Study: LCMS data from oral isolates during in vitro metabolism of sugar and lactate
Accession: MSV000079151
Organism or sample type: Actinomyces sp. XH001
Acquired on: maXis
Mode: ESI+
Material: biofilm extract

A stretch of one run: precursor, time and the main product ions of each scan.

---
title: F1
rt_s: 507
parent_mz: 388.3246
mz: [102.093,107.093,136.923,172.950,184.203,201.972,209.955,211.023,228.231,229.066,229.231,241.121,246.234,247.238,290.060,296.978,299.074,313.147,314.992,323.916,333.198,333.285,336.037,336.873,337.071,342.202,346.097,347.713,357.079,359.138,363.247,365.005,375.116,375.189,386.303,388.321]
intensity: [70,54,109,57,50,52,69,56,293,63,124,72,58,63,65,82,59,60,71,66,63,65,59,69,64,59,52,78,82,64,51,59,72,69,76,1000]

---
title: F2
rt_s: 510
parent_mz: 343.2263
mz: [131.008,149.020,163.071,165.120,171.057,183.089,188.064,190.957,192.893,199.972,202.870,212.869,214.139,216.098,221.817,240.930,244.835,251.955,255.044,260.164,294.108,295.197,299.239,300.094,302.207,310.294,316.955,326.295,327.216,338.285,341.199,341.245,341.322,343.222]
intensity: [85,108,91,70,103,68,65,87,73,79,94,73,65,70,58,65,67,70,87,121,60,99,116,72,46,116,157,84,63,41,162,75,89,1000]

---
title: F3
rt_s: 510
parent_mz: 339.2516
mz: [109.102,121.098,174.947,211.098,214.961,215.175,218.060,229.105,230.121,232.974,246.907,247.890,252.027,252.123,260.126,261.106,265.137,268.160,273.209,273.930,288.949,293.131,295.208,298.173,299.153,304.234,314.092,314.138,317.143,321.186,322.046,337.065,337.104,337.226,337.273,339.251]
intensity: [90,87,99,271,90,90,117,172,124,89,85,80,107,90,102,116,95,77,84,111,77,151,95,80,82,82,106,117,102,90,95,116,167,95,136,1000]

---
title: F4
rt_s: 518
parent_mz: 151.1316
mz: [110.977,120.080,132.003,134.096,135.104,136.106,151.131]
intensity: [33,201,43,412,1000,160,332]

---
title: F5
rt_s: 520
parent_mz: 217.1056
mz: [97.992,149.008,152.972,167.039,178.014,185.028,186.115,196.018,197.139,198.189,215.134,217.103]
intensity: [89,91,77,79,79,118,85,91,91,66,91,1000]

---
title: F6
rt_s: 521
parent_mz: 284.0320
mz: [109.006,122.070,124.020,131.003,135.080,136.018,148.036,149.011,149.135,163.122,165.077,167.923,171.062,173.135,177.160,187.146,190.974,193.996,220.985,223.147,224.041,225.048,227.031,242.911,247.238,252.185,257.018,264.137,267.173,268.235,269.191,277.068,280.937,282.220,282.280,284.032]
intensity: [67,79,119,87,73,68,67,135,79,102,105,68,84,97,94,90,91,88,108,88,225,91,71,76,85,79,222,84,79,70,84,74,76,96,178,1000]

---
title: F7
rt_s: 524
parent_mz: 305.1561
mz: [106.080,133.100,136.083,144.081,147.081,149.091,157.011,169.017,171.114,173.096,181.123,187.963,189.872,192.103,192.868,199.145,217.196,225.104,227.172,230.940,239.166,240.098,241.925,242.911,243.174,247.144,255.282,255.931,259.208,283.110,285.224,286.091,289.108,289.250,303.228,305.159]
intensity: [117,111,113,103,142,97,87,101,73,113,101,101,111,136,63,61,99,95,81,142,97,89,99,95,79,125,63,97,130,107,132,121,109,69,219,1000]

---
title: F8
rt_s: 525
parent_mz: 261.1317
mz: [105.094,115.037,120.094,132.003,144.082,155.000,161.132,172.123,189.886,189.919,194.988,196.958,197.078,204.987,205.164,205.184,217.155,218.989,221.044,226.073,228.121,233.187,242.923,244.116,259.154,259.196,259.285,261.131]
intensity: [70,62,66,50,47,51,55,72,80,92,72,47,69,34,99,63,41,51,92,83,91,50,55,79,72,62,54,1000]

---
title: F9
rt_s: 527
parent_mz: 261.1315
mz: [91.056,105.074,119.974,149.018,154.933,156.971,166.078,169.020,174.003,179.088,182.971,186.982,194.910,204.045,207.098,209.911,219.110,221.950,222.179,233.108,250.082,259.170,261.129]
intensity: [73,73,79,82,68,113,71,55,45,53,65,76,80,114,89,58,82,80,71,102,80,71,1000]

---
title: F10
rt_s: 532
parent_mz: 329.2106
mz: [136.932,139.924,141.951,161.029,173.146,194.935,199.938,200.952,201.932,202.847,203.148,213.188,219.081,233.080,234.087,252.233,259.103,266.907,269.210,283.053,284.021,285.106,286.310,288.916,289.154,290.167,298.077,307.166,308.177,312.035,313.274,327.144,327.195,327.227,327.326,329.210]
intensity: [76,107,78,78,163,66,97,91,82,95,78,101,122,113,82,85,66,99,76,76,64,105,91,101,1000,140,115,74,74,97,78,70,130,120,113,184]

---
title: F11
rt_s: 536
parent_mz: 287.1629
mz: [97.966,101.954,120.081,123.116,127.009,135.078,137.097,145.099,154.072,157.063,160.002,187.110,205.038,208.119,208.952,210.968,219.207,220.934,222.897,232.944,233.100,235.014,236.089,242.136,244.262,245.115,248.928,259.991,262.864,267.219,268.297,269.227,271.206,285.190,285.278,287.160]
intensity: [89,80,54,92,112,77,77,85,67,90,90,61,102,66,84,217,72,159,85,74,125,90,92,72,85,118,77,85,82,92,67,105,113,84,74,1000]

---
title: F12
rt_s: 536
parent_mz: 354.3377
mz: [95.080,102.088,106.088,109.100,116.074,131.001,132.983,138.066,150.084,184.075,191.021,202.864,212.239,214.947,228.226,239.221,240.233,242.249,258.802,267.948,270.813,278.946,286.970,295.054,306.171,310.319,311.198,313.207,315.069,323.956,332.236,334.150,336.323,337.334,340.158,354.337]
intensity: [66,62,122,62,80,90,72,96,72,68,96,62,68,80,76,78,141,82,68,71,53,66,61,64,66,79,50,55,39,53,71,71,60,64,72,1000]

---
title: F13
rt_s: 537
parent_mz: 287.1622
mz: [105.074,107.085,121.104,124.997,136.946,139.104,154.921,157.058,159.120,171.081,183.076,185.096,198.912,201.000,206.998,211.145,214.081,222.025,227.163,230.164,240.103,240.973,244.959,245.131,245.177,268.203,268.248,269.183,272.946,284.293,285.166,285.190,285.217,285.277,285.301,287.158]
intensity: [122,79,79,103,87,112,113,98,99,169,96,120,89,80,92,89,91,86,113,105,91,94,98,80,86,86,77,92,86,77,80,110,84,133,79,1000]

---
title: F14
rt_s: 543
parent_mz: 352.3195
mz: [95.958,122.975,130.932,165.026,170.971,182.971,184.072,186.186,194.924,208.964,212.039,215.043,225.083,241.043,242.065,243.234,259.061,260.939,267.880,269.998,284.052,287.159,307.060,310.252,312.229,313.186,315.186,324.748,329.199,333.278,335.187,336.175,336.328,337.049,350.303,352.318]
intensity: [39,42,27,27,46,32,37,35,29,40,47,30,30,37,36,41,31,27,29,27,29,36,54,33,34,28,30,39,49,31,33,28,33,29,45,1000]

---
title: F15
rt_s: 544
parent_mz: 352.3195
mz: [106.092,140.143,167.178,176.956,177.123,184.071,190.010,206.955,207.067,207.978,222.974,242.942,249.050,259.061,264.265,270.911,281.057,289.938,290.945,293.177,295.187,295.225,309.205,310.178,311.186,312.155,312.193,313.186,329.195,330.204,331.217,331.308,332.298,335.308,339.146,352.317]
intensity: [34,34,37,28,28,38,42,31,40,38,35,25,30,37,32,29,29,28,36,32,36,32,30,36,52,34,47,28,28,31,27,34,38,38,33,1000]

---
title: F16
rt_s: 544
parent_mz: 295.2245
mz: [98.989,112.923,131.085,133.098,142.997,157.116,158.922,181.156,219.213,236.052,237.222,237.881,239.243,247.235,253.169,255.230,259.202,265.248,268.946,269.982,277.154,279.166,279.229,293.212,295.224]
intensity: [91,75,87,76,49,93,96,80,75,51,80,85,96,102,53,84,89,104,84,105,78,75,95,129,1000]

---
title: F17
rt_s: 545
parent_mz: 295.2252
mz: [117.075,133.960,135.114,140.919,149.135,155.144,157.126,158.923,163.149,174.121,195.135,195.210,199.170,200.073,207.044,219.207,220.125,230.949,232.792,233.226,237.222,239.111,239.234,251.232,253.093,255.228,261.225,265.254,275.044,276.197,279.222,280.257,293.213,295.223]
intensity: [88,104,61,70,82,51,58,65,55,74,70,58,80,60,74,80,53,58,75,33,51,60,91,48,85,65,45,68,61,45,67,75,102,1000]

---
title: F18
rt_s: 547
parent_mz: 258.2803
mz: [116.983,119.082,130.941,141.113,149.013,149.037,161.130,164.147,168.038,178.958,184.884,184.933,185.047,186.925,199.170,210.015,215.110,219.131,220.216,233.990,235.105,241.195,242.124,243.920,245.112,252.094,254.063,256.158,256.266,258.277]
intensity: [145,145,172,149,149,172,172,185,106,149,155,155,102,142,175,175,198,155,79,145,208,205,132,198,99,191,102,145,158,1000]

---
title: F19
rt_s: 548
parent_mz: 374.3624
mz: [116.104,118.090,123.997,135.003,143.085,172.110,174.976,214.918,220.080,220.952,225.128,257.089,260.058,291.119,293.013,298.276,307.943,308.977,312.325,313.325,317.200,318.839,328.997,329.207,330.957,331.156,331.210,333.968,340.040,343.182,347.201,347.680,349.004,354.249,356.356,374.361]
intensity: [78,110,106,106,100,108,86,84,91,78,89,78,99,130,87,84,87,76,415,281,91,80,80,86,113,82,110,119,108,87,82,102,87,100,78,1000]

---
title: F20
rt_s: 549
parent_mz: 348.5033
mz: [118.085,147.028,169.005,175.954,182.928,234.112,254.949,255.890,262.945,266.296,266.910,272.082,280.224,284.297,293.051,294.982,298.311,298.372,299.310,302.072,305.152,306.161,306.192,307.929,314.879,317.164,320.348,323.047,324.128,328.325,329.196,333.263,339.997,343.691,345.290,346.331]
intensity: [80,96,75,75,63,67,42,33,57,56,75,67,67,59,67,88,245,33,100,57,65,72,93,46,76,113,34,37,57,208,40,60,63,49,63,1000]

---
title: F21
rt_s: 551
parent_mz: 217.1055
mz: [116.053,120.092,131.003,135.059,146.996,151.007,158.934,165.074,172.110,173.083,176.922,187.124,189.125,196.115,200.961,201.091,214.224,217.104]
intensity: [72,74,107,92,77,81,63,156,53,99,105,96,87,122,85,90,107,1000]

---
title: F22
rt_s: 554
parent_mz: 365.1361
mz: [159.027,180.992,189.048,199.092,242.985,257.992,261.138,273.107,285.183,294.070,298.929,301.996,302.107,309.138,310.294,313.922,316.920,320.943,323.100,324.149,325.210,327.191,332.018,343.208,343.263,349.260,349.291,350.304,351.286,353.081,359.395,365.137]
intensity: [88,125,171,85,180,164,122,113,67,134,69,152,81,136,146,136,132,109,74,132,115,79,159,88,109,95,125,146,125,155,58,1000]

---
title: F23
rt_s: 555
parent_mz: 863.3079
mz: [175.147,226.947,240.161,241.121,242.282,243.283,269.939,306.878,334.918,405.262,407.175,475.984,485.862,511.760,539.994,541.021,572.157,573.157,621.788,622.028,622.123,623.027,624.037,645.756,657.139,731.171,748.956,763.035,798.006,803.187,804.157,804.484,806.252,810.445,825.020,830.195]
intensity: [120,92,98,92,571,123,79,114,101,90,103,85,83,90,107,90,98,88,103,1000,109,436,186,144,109,131,88,94,79,85,79,94,118,125,88,103]

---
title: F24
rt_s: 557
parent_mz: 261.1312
mz: [102.927,118.920,131.001,136.931,137.011,139.001,151.032,152.026,153.091,154.943,155.084,156.037,160.993,163.032,164.053,172.957,174.960,176.945,181.046,186.050,190.960,194.927,198.968,204.144,207.094,208.096,219.081,221.145,231.246,232.255,241.115,243.165,248.093,259.157,259.276,261.130]
intensity: [78,154,67,229,68,52,168,65,68,178,45,65,70,62,64,139,64,72,63,66,52,55,60,52,154,51,51,78,55,50,49,51,62,50,49,1000]

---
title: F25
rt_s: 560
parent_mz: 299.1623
mz: [105.068,111.115,129.092,134.011,156.132,158.924,159.075,163.114,166.939,173.062,185.020,193.014,203.133,219.119,223.135,254.942,257.200,257.249,258.281,261.135,263.236,265.251,273.179,275.252,279.239,282.283,283.170,284.156,285.223,290.980,295.331,297.119,297.177,299.159]
intensity: [33,45,31,41,34,39,47,46,47,43,60,43,33,37,49,49,26,55,115,46,41,37,41,47,32,35,50,53,55,26,44,28,36,1000]

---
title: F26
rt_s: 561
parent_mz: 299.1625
mz: [107.085,113.064,118.066,121.098,158.922,161.132,163.071,166.053,174.952,206.014,206.926,211.127,218.910,229.208,240.235,242.272,245.146,249.179,250.942,252.948,255.181,256.183,257.251,258.275,259.275,261.128,276.098,276.254,279.149,279.228,281.192,283.170,283.257,284.149,297.273,299.161]
intensity: [87,80,76,70,59,74,48,43,56,52,62,73,72,69,81,59,53,98,50,59,62,65,73,359,72,86,43,53,93,81,48,66,66,46,45,1000]

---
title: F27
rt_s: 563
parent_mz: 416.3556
mz: [121.098,136.927,149.025,202.955,212.236,249.940,250.034,254.266,256.262,257.268,263.026,264.953,269.750,269.887,273.120,274.269,274.787,280.887,291.139,324.938,329.207,330.208,332.947,355.242,366.162,374.180,382.016,386.150,395.138,395.201,398.325,399.195,399.343,400.349,407.276,416.354]
intensity: [36,56,59,35,37,53,46,34,329,78,45,30,39,32,46,42,30,48,34,56,68,31,30,34,36,29,57,36,29,36,31,42,40,30,51,1000]

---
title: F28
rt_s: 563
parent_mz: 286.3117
mz: [122.988,132.900,137.123,139.113,142.080,143.090,145.101,149.016,163.073,174.069,180.054,185.096,190.125,192.954,197.128,199.148,201.961,212.010,228.976,229.183,239.231,240.229,244.274,256.974,257.231,259.234,261.041,264.273,266.286,267.177,267.214,268.088,269.195,269.299,270.184,286.310]
intensity: [151,116,135,201,148,179,135,211,145,164,151,296,141,179,208,132,123,179,138,154,164,157,176,138,167,135,176,148,189,148,167,167,164,186,132,1000]

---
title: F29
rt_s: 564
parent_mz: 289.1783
mz: [98.108,103.955,127.004,174.064,183.114,185.093,192.155,193.194,193.994,195.005,195.127,197.019,199.114,204.956,205.007,207.952,210.136,229.180,233.229,235.765,236.156,237.185,237.225,242.198,243.085,245.037,245.134,246.941,251.178,269.188,270.198,279.122,284.750,287.237,287.306,289.175]
intensity: [128,82,95,86,135,91,86,101,90,84,124,105,90,80,124,105,65,112,74,61,76,105,61,78,130,67,124,74,69,101,156,74,67,90,76,1000]

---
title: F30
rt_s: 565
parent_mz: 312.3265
mz: [93.073,119.141,131.087,142.023,143.089,154.005,170.049,174.992,179.050,197.987,209.145,219.028,229.072,229.150,240.093,240.140,249.151,250.154,260.100,260.148,265.215,267.105,267.157,269.302,271.104,273.179,279.182,294.193,294.282,294.310,295.170,295.249,297.277,308.960,310.196,312.326]
intensity: [95,61,65,60,58,51,57,55,63,69,68,56,48,78,50,93,95,84,72,69,50,40,80,55,74,50,91,89,49,99,49,54,52,48,60,1000]

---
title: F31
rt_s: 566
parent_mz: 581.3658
mz: [156.070,184.074,203.017,229.105,250.938,284.921,295.228,307.224,309.185,310.234,311.196,312.264,318.214,326.871,345.220,375.200,409.834,445.421,448.270,450.379,460.948,472.825,479.435,495.087,495.317,506.313,512.859,515.302,525.082,529.029,533.369,539.314,546.069,561.222,574.296,581.367]
intensity: [95,124,115,95,141,82,91,95,106,87,147,106,132,108,85,82,95,89,95,102,102,93,87,152,117,87,137,137,91,145,95,111,108,111,128,1000]

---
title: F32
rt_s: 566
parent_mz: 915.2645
mz: [226.953,292.108,293.214,294.240,295.244,296.244,325.200,334.860,373.195,418.062,461.970,486.051,510.136,569.299,582.269,641.227,644.008,647.218,651.163,675.111,689.939,828.567,849.835]
intensity: [30,31,33,1000,273,35,48,43,32,33,31,30,49,37,33,32,304,32,30,35,35,30,33]

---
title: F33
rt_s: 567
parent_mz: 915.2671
mz: [84.884,226.944,294.239,295.244,312.243,367.213,377.157,398.154,437.868,453.188,460.354,480.141,483.356,616.175,620.106,644.006,645.016,648.074,804.721,806.144,872.994,874.241,912.193]
intensity: [35,36,1000,170,34,37,42,36,37,57,31,38,31,51,42,201,105,35,50,35,38,32,33]

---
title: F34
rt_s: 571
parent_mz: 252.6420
mz: [93.065,118.921,134.997,136.932,138.930,147.059,149.059,149.135,153.068,154.941,172.950,174.941,176.964,178.878,184.939,190.960,191.177,193.172,193.995,195.133,207.118,215.180,233.187,238.152,248.915,251.046]
intensity: [107,594,103,1000,91,103,83,93,144,433,163,101,105,107,113,101,117,109,82,97,120,91,101,99,97,68]

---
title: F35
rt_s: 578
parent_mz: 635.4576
mz: [168.805,213.072,225.079,226.080,237.160,243.091,244.093,249.110,261.100,281.244,309.684,319.195,320.193,321.199,321.243,323.192,336.220,337.063,337.204,337.264,338.209,339.193,339.207,345.209,352.188,355.215,356.219,357.217,365.136,373.224,449.134,469.232,607.691,610.672,611.026,635.455]
intensity: [49,45,239,67,46,135,41,46,66,46,46,312,73,40,85,45,44,46,1000,39,173,48,39,41,43,742,202,42,81,67,44,44,46,45,46,703]

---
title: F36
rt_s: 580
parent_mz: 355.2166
mz: [116.983,138.930,141.128,155.015,155.978,164.066,167.033,168.033,168.095,171.010,174.987,182.062,184.987,199.005,219.862,220.095,225.077,230.248,240.130,243.063,243.085,261.102,271.796,292.302,299.163,312.325,313.206,319.216,324.332,336.328,337.198,337.338,338.336,340.338,353.201,353.265]
intensity: [331,338,424,511,324,468,410,331,345,482,374,446,460,453,424,353,403,309,360,309,403,410,453,317,353,446,381,331,497,1000,345,497,712,324,410,626]

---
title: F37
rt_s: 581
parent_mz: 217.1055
mz: [92.946,98.956,110.975,124.989,136.106,137.062,145.101,150.099,160.101,169.030,175.097,190.089,195.998,200.085,211.993,217.104]
intensity: [91,65,54,64,73,57,70,81,97,78,102,93,61,107,72,1000]

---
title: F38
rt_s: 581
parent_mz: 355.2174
mz: [102.092,106.086,134.073,143.002,167.997,169.054,184.987,195.211,196.076,226.944,241.053,247.044,255.057,255.087,255.225,259.058,269.188,279.126,282.099,282.845,292.993,298.300,301.143,301.232,313.216,314.162,319.195,331.286,331.312,336.333,337.204,337.326,338.182,338.219,338.336,353.197]
intensity: [469,461,374,583,661,391,365,435,365,409,513,609,365,478,487,348,487,574,409,617,365,626,487,452,374,696,1000,383,409,887,609,356,391,443,374,374]

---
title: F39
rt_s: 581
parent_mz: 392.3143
mz: [149.023,162.949,180.963,186.963,192.954,216.921,225.197,226.926,241.062,255.076,259.067,269.073,295.133,322.046,326.058,327.213,331.141,332.929,335.176,336.001,337.210,338.201,348.998,352.285,353.177,355.224,360.018,370.750,371.269,371.770,372.219,380.764,389.238,390.201,390.285,392.315]
intensity: [204,220,237,233,241,216,241,261,237,208,335,208,220,237,208,245,278,216,212,241,298,229,294,204,825,200,310,257,229,257,216,220,216,208,371,1000]

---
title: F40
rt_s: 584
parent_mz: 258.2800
mz: [93.071,101.948,111.078,133.052,149.127,150.072,157.912,159.135,166.055,173.130,174.108,181.166,187.099,203.980,213.081,215.978,219.101,224.034,233.211,243.137,256.297,258.278]
intensity: [74,57,58,58,58,61,85,68,61,69,46,74,69,57,82,46,36,89,38,60,282,1000]
